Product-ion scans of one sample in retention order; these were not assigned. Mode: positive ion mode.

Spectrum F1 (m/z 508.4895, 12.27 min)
226.954 636
252.804 661
256.263 519
256.303 649
263.799 519
284.292 661
301.170 571
316.802 623
323.952 519
371.151 519
441.295 999
474.289 713
502.237 532
506.312 597

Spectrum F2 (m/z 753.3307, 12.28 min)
226.953 141
253.096 64
685.430 579
686.439 207
687.451 84
693.352 175
694.343 83
709.380 999
710.381 463
711.378 570
712.380 218
713.381 115
749.526 67
751.503 66

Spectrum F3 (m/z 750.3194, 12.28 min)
226.955 92
515.118 49
685.438 203
686.440 144
693.352 71
694.360 61
697.882 47
709.380 999
710.383 426
711.380 603
712.383 157
746.862 92
747.466 51
747.847 121

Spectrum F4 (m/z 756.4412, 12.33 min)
226.952 166
352.906 121
362.926 154
430.915 127
624.847 106
685.430 309
686.435 194
687.449 96
710.381 171
711.383 696
712.378 999
713.377 261
753.425 164
753.548 94

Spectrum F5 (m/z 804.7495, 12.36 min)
100.112 111
143.084 98
146.118 999
147.095 138
147.122 169
158.963 119
226.951 537
362.926 280
430.912 259
498.906 205
568.906 88
634.870 205
669.200 88
734.604 98

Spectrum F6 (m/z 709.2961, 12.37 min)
226.954 199
439.209 214
494.568 290
495.269 317
496.267 140
551.327 277
552.333 143
607.394 169
645.452 130
663.454 999
664.458 595
665.461 172
706.464 182
707.499 152

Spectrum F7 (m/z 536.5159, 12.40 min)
137.066 456
172.167 475
202.092 494
284.298 999
299.060 417
318.796 640
362.924 427
369.417 533
441.290 902
472.946 456
492.551 427
533.330 737
533.870 465
534.330 504

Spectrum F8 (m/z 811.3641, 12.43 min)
146.119 999
147.100 78
147.125 140
150.128 186
226.953 226
397.310 89
401.750 86
534.259 112
535.273 158
536.267 87
589.495 84
710.379 92
748.601 80
792.069 89

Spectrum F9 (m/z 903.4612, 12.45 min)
104.130 94
158.968 156
226.953 999
362.932 492
363.934 130
430.919 202
498.895 132
506.261 94
520.242 160
634.884 295
702.879 171
770.840 170
838.841 109
839.494 165

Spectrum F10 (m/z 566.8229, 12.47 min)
158.966 170
226.954 999
227.959 65
228.951 44
282.318 41
294.943 262
312.293 61
362.930 947
363.937 52
430.916 551
432.921 41
498.901 112
522.576 48
564.612 81

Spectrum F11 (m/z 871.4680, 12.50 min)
226.953 999
362.928 193
430.916 358
498.902 149
533.253 422
534.258 197
566.893 234
592.264 217
593.272 853
594.280 284
634.878 114
702.860 202
770.845 127
868.676 124

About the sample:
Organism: Cyanobacteria
Mass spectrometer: maXis
Preparation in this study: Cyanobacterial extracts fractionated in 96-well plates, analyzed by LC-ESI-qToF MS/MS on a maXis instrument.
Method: LC-ESI-qToF MS/MS, maXis
Data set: Cyanobacteria
Repository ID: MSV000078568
